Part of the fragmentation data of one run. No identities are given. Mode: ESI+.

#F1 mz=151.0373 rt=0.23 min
M/Z|intensity
82.015|0.363
86.996|0.905
100.026|0.234
104.984|0.095
105.005|1.000
106.001|0.118
107.005|0.145
110.012|0.171
118.037|0.432
123.017|0.645
128.025|0.313
130.016|0.082
146.030|0.350
148.025|0.089

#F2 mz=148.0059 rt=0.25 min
M/Z|intensity
84.047|1.000
84.083|0.717
85.033|0.035
85.084|0.083
95.014|0.030
101.073|0.021
103.039|0.029
130.052|0.158
130.087|0.055
140.149|0.041

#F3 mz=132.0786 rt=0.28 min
M/Z|intensity
86.073|0.016
87.057|0.151
87.080|0.061
90.057|1.000
91.057|0.016
114.068|0.056
115.053|0.039
132.078|0.773

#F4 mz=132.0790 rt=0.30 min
M/Z|intensity
86.074|0.028
86.100|0.020
87.058|0.152
87.081|0.087
90.057|1.000
91.060|0.019
114.067|0.050
115.052|0.052
132.079|0.832

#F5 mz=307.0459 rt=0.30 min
M/Z|intensity
98.104|0.089
104.110|0.098
113.035|0.068
130.100|0.062
158.926|0.071
162.118|0.069
169.984|0.105
173.028|0.091
175.003|0.087
175.121|0.093
176.044|0.119
185.963|0.171
193.012|0.062
307.045|1.000

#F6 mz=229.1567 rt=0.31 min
M/Z|intensity
82.065|0.012
96.083|0.088
97.085|0.011
114.057|0.083
114.093|0.102
116.071|0.019
124.077|0.051
130.037|0.015
142.089|0.453
143.093|0.041
157.134|0.012
169.987|0.018
170.081|0.022
229.156|1.000

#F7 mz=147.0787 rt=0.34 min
M/Z|intensity
84.047|1.000
84.083|0.141
85.028|0.022
85.048|0.027
87.046|0.027
102.055|0.018
130.052|0.156
147.080|0.018

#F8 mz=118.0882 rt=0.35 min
M/Z|intensity
88.042|0.065
100.119|0.125
118.089|1.000

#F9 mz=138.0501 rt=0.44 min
M/Z|intensity
79.023|0.077
82.042|0.235
83.026|0.040
83.044|0.019
92.025|0.048
94.042|0.375
110.014|0.021
110.037|1.000
111.041|0.030
112.042|0.032
112.060|0.026
119.037|0.651
120.044|0.020
138.051|0.193

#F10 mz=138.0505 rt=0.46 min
M/Z|intensity
77.013|0.015
79.022|0.083
82.042|0.125
83.043|0.015
87.022|0.021
92.025|0.046
93.011|0.020
94.042|0.287
110.037|1.000
111.031|0.017
119.037|0.687
120.043|0.047
128.048|0.033
138.049|0.237

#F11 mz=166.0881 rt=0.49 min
M/Z|intensity
79.057|0.061
84.962|0.068
91.058|0.085
93.070|0.122
95.050|0.032
103.057|0.345
104.061|0.054
105.070|0.031
107.054|0.035
109.068|0.032
119.054|0.031
120.083|1.000
121.084|0.106
123.046|0.059

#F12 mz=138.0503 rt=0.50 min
M/Z|intensity
79.022|0.037
82.042|0.230
83.027|0.030
92.024|0.057
94.042|0.310
102.024|0.016
110.037|1.000
111.041|0.085
119.038|0.634
120.023|0.057
120.037|0.048
128.048|0.041
138.053|0.205

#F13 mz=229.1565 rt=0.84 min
M/Z|intensity
84.962|0.072
90.953|0.066
96.084|0.236
98.060|0.066
100.972|0.060
114.093|0.119
124.078|0.217
142.087|0.971
144.103|0.054
146.993|0.053
172.956|0.076
173.983|0.053
184.927|0.085
229.158|1.000

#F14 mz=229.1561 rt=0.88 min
M/Z|intensity
81.074|0.056
96.083|0.173
106.968|0.050
114.057|0.064
114.094|0.073
136.954|0.056
139.956|0.054
140.986|0.075
142.089|0.560
148.966|0.050
153.961|0.048
181.952|0.069
190.965|0.090
229.158|1.000

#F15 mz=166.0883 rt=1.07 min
M/Z|intensity
79.057|0.093
84.961|0.402
91.053|0.029
93.071|0.038
102.970|0.060
103.056|0.483
105.045|0.052
120.082|1.000
120.982|0.031
121.087|0.107
131.945|0.028
138.992|0.029
142.971|0.027
149.982|0.025

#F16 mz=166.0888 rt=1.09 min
M/Z|intensity
79.056|0.101
84.960|0.192
94.011|0.054
95.955|0.065
102.973|0.076
103.056|0.338
104.061|0.068
105.046|0.095
119.075|0.045
120.082|1.000
120.986|0.132
121.086|0.105
122.074|0.067
157.006|0.057

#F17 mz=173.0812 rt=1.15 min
M/Z|intensity
83.047|0.143
84.962|1.000
87.947|0.161
90.903|0.106
102.973|0.309
112.118|0.111
118.924|0.083
120.979|0.120
125.961|0.157
126.997|0.088
128.950|0.152
136.958|0.217
138.990|0.124
154.947|0.106

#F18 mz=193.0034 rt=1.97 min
M/Z|intensity
80.948|0.084
81.036|0.105
84.962|1.000
90.949|0.105
118.946|0.150
120.980|0.105
128.939|0.119
129.994|0.112
135.049|0.269
148.936|0.115
164.988|0.154
174.990|0.087
180.916|0.126
188.970|0.094

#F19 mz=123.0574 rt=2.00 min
M/Z|intensity
78.035|0.051
79.041|0.017
80.052|0.567
81.072|0.017
96.045|0.187
106.032|0.023
123.057|1.000

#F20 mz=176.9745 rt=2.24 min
M/Z|intensity
77.006|0.130
81.067|0.157
84.965|0.111
90.948|0.119
91.057|1.000
95.051|0.123
97.029|0.157
103.048|0.142
113.964|0.111
119.051|0.483
130.066|0.832
131.075|0.153
156.078|0.134
158.061|0.272

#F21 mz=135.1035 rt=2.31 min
M/Z|intensity
80.059|0.141
90.949|0.388
92.026|0.271
117.075|0.577
119.037|1.000

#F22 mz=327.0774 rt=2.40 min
M/Z|intensity
81.047|0.061
81.070|0.061
103.060|0.057
105.072|0.055
106.056|0.125
107.057|0.061
108.069|0.066
134.049|1.000
135.055|0.106
149.073|0.053
175.074|0.201
200.072|0.123
215.097|0.068
247.122|0.646

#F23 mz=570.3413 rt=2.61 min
M/Z|intensity
85.066|0.027
86.099|0.641
87.100|0.033
98.988|0.096
104.109|0.303
105.113|0.030
117.072|0.026
125.002|0.393
184.076|1.000
185.077|0.111
412.206|0.032
534.316|0.035
552.325|0.040
570.341|0.098

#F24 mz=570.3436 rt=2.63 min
M/Z|intensity
81.072|0.044
83.087|0.048
86.098|0.493
87.105|0.044
98.983|0.074
104.108|0.432
107.085|0.052
125.002|0.362
135.084|0.062
184.023|0.040
184.076|1.000
550.317|0.047
568.321|0.097
570.349|0.040

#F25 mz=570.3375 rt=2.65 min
M/Z|intensity
86.099|0.697
89.062|0.086
93.072|0.080
104.110|0.565
109.067|0.089
116.018|0.107
125.002|0.497
136.055|0.059
147.085|0.070
162.021|0.106
184.075|1.000
185.082|0.078
568.330|0.304
570.331|0.116

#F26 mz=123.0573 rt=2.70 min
M/Z|intensity
79.044|0.087
80.052|1.000
96.046|0.048
97.046|0.117
123.056|0.600

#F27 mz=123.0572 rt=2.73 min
M/Z|intensity
78.037|0.083
80.052|0.562
96.048|0.149
105.049|0.034
106.033|0.040
123.057|1.000

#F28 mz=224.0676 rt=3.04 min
M/Z|intensity
79.056|0.351
81.038|0.182
91.058|0.520
105.069|0.246
106.047|0.168
136.933|0.154
169.032|0.179
171.012|0.218
175.028|0.239
207.035|0.344
209.012|1.000
210.015|0.333
211.996|0.168
214.985|0.186

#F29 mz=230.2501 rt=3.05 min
M/Z|intensity
81.072|0.098
95.087|0.132
105.049|0.101
105.077|0.091
116.990|0.145
130.975|0.088
132.084|0.091
132.977|0.085
161.008|0.142
197.036|0.095
205.038|0.091
210.937|0.167
213.131|0.091
230.250|1.000

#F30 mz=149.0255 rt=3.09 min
M/Z|intensity
93.012|0.011
93.034|0.083
94.068|0.013
111.045|0.109
120.979|0.007
121.034|0.518
121.070|0.007
122.038|0.061
149.025|1.000

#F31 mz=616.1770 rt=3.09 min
M/Z|intensity
184.075|0.041
469.113|0.036
483.125|0.115
496.149|0.076
497.145|0.384
498.151|1.000
499.153|0.327
500.152|0.066
555.169|0.085
557.164|0.857
558.168|0.301
559.167|0.053
614.189|0.041
616.177|0.806

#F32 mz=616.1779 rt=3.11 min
M/Z|intensity
482.118|0.031
483.127|0.150
484.133|0.055
496.154|0.074
497.145|0.328
498.150|1.000
499.154|0.280
500.159|0.038
555.168|0.074
557.165|0.682
558.166|0.222
559.169|0.062
614.181|0.082
616.178|0.655

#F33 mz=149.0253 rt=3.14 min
M/Z|intensity
91.059|0.041
100.938|0.055
105.035|0.055
111.047|0.191
113.999|0.072
121.006|0.096
121.033|0.518
122.073|0.053
149.025|1.000

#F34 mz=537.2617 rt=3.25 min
M/Z|intensity
80.053|0.071
85.030|0.030
86.098|0.078
91.056|0.085
96.047|0.029
107.087|0.249
119.087|0.576
120.091|0.028
123.057|1.000
124.061|0.066
125.002|0.052
135.083|0.116
184.074|0.056
415.211|0.037

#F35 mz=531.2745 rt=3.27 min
M/Z|intensity
86.099|0.043
91.056|0.139
104.111|0.064
105.071|0.042
107.088|0.126
114.069|0.051
118.087|0.061
119.087|1.000
120.091|0.045
123.057|0.158
125.003|0.067
133.070|0.060
135.080|0.050
184.073|0.090

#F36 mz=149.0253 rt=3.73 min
M/Z|intensity
111.045|0.190
121.032|0.820
149.025|1.000

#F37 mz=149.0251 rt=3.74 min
M/Z|intensity
111.044|0.142
121.032|0.943
122.038|0.234
149.024|1.000

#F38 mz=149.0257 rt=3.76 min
M/Z|intensity
91.050|0.119
94.037|0.059
111.048|0.344
121.038|1.000
122.046|0.119
131.037|0.137
149.024|0.841

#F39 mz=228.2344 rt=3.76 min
M/Z|intensity
83.088|0.138
88.079|0.131
116.976|0.104
121.104|0.100
133.073|0.083
140.986|0.062
148.090|0.100
171.122|0.111
175.124|0.128
205.000|0.142
214.983|0.066
220.994|0.059
228.236|1.000

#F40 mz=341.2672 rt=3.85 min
M/Z|intensity
86.101|0.194
102.969|0.169
109.107|0.184
112.115|0.239
123.084|0.204
125.005|0.244
132.997|0.169
135.999|0.159
154.006|0.169
157.019|0.159
159.984|0.164
208.934|0.179
213.005|0.174
341.268|1.000

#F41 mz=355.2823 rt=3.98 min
M/Z|intensity
93.074|0.062
97.075|0.054
111.961|0.057
128.065|0.088
131.087|0.068
137.048|0.044
148.091|0.057
160.085|0.054
239.921|0.065
256.264|0.054
288.083|0.062
336.305|0.076
353.183|0.057
355.281|1.000

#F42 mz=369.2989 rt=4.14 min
M/Z|intensity
85.068|0.097
90.054|0.114
93.957|0.082
95.093|0.126
121.095|0.092
123.082|0.070
141.000|0.075
174.931|0.092
178.080|0.060
189.169|0.075
213.043|0.085
236.945|0.087
306.094|0.080
369.300|1.000

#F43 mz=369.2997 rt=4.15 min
M/Z|intensity
85.032|0.138
94.970|0.127
102.094|0.135
105.074|0.115
109.105|0.118
119.088|0.109
121.103|0.092
132.006|0.095
144.101|0.144
227.125|0.112
243.096|0.144
349.172|0.107
354.318|0.112
369.298|1.000

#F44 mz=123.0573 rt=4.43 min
M/Z|intensity
78.036|0.046
80.052|0.524
80.115|0.035
83.066|0.072
96.043|0.125
106.030|0.021
123.057|1.000

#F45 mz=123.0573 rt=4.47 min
M/Z|intensity
80.053|0.880
81.056|0.032
82.067|0.036
95.063|0.039
96.045|0.118
107.066|0.048
123.058|1.000

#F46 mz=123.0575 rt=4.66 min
M/Z|intensity
77.046|0.047
78.040|0.046
80.053|0.566
81.054|0.106
83.060|0.040
95.060|0.027
96.045|0.111
97.051|0.043
105.045|0.026
106.026|0.040
123.057|1.000

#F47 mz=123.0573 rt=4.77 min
M/Z|intensity
78.039|0.057
80.052|1.000
96.048|0.199
105.071|0.035
106.028|0.054
109.056|0.037
123.059|0.854

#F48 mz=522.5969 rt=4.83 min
M/Z|intensity
85.103|0.068
86.100|0.037
88.042|0.046
104.109|0.057
107.085|0.022
168.080|0.019
184.077|0.100
215.007|0.032
267.276|0.019
270.320|0.027
342.303|0.031
519.481|0.019
520.582|0.034
522.598|1.000

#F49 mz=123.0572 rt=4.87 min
M/Z|intensity
79.043|0.024
80.051|0.700
95.063|0.024
96.045|0.087
97.053|0.032
103.058|0.027
106.032|0.020
107.063|0.022
123.057|1.000

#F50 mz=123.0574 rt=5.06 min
M/Z|intensity
78.037|0.075
79.057|0.083
80.052|0.924
83.997|0.078
96.044|0.072
105.067|0.035
106.032|0.058
107.034|0.027
107.929|0.028
123.058|1.000

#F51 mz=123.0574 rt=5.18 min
M/Z|intensity
78.035|0.053
79.057|0.026
80.052|0.648
82.067|0.026
83.064|0.100
84.054|0.019
96.048|0.124
106.078|0.023
121.075|0.023
123.058|1.000

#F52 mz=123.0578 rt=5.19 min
M/Z|intensity
78.035|0.059
80.052|0.363
82.015|0.019
82.064|0.022
83.063|0.062
96.050|0.189
98.048|0.020
106.041|0.045
123.058|1.000

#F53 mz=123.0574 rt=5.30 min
M/Z|intensity
79.036|0.038
80.052|0.555
84.057|0.037
96.045|0.044
123.057|1.000

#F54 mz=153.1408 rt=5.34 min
M/Z|intensity
96.083|0.140
98.098|0.096
110.036|0.083
117.071|0.086
125.111|0.100
144.985|0.126
153.143|1.000

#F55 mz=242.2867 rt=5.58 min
M/Z|intensity
98.987|0.097
113.017|0.083
131.032|0.196
143.070|0.078
158.013|0.094
158.082|0.118
159.989|0.110
169.081|0.081
187.079|0.099
198.230|0.110
199.096|0.086
207.135|0.094
226.218|0.126
242.288|1.000

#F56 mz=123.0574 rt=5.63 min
M/Z|intensity
78.037|0.121
80.053|0.636
80.096|0.031
82.068|0.041
84.048|0.060
96.044|0.204
103.052|0.047
104.002|0.017
105.044|0.027
105.071|0.077
106.032|0.052
108.069|0.033
123.058|1.000

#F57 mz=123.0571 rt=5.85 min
M/Z|intensity
80.053|0.569
83.062|0.148
96.047|0.200
105.071|0.029
106.031|0.050
123.058|1.000

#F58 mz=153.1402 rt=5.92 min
M/Z|intensity
96.081|0.234
113.106|0.138
125.109|0.188
137.092|0.089
141.064|0.102
153.141|1.000

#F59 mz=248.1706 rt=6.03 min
M/Z|intensity
81.070|0.038
83.067|0.132
107.064|0.164
122.096|0.059
123.063|0.055
124.089|1.000
125.135|0.047
148.088|0.077
149.074|0.060
149.095|0.059
151.066|0.050
165.117|0.072
166.116|0.070
229.920|0.055

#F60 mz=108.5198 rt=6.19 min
M/Z|intensity
83.061|0.111
87.005|0.048
88.007|0.083
93.060|0.095
97.012|1.000
106.016|0.524
107.014|0.286

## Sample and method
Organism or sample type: Mus musculus
Mass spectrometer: maXis
This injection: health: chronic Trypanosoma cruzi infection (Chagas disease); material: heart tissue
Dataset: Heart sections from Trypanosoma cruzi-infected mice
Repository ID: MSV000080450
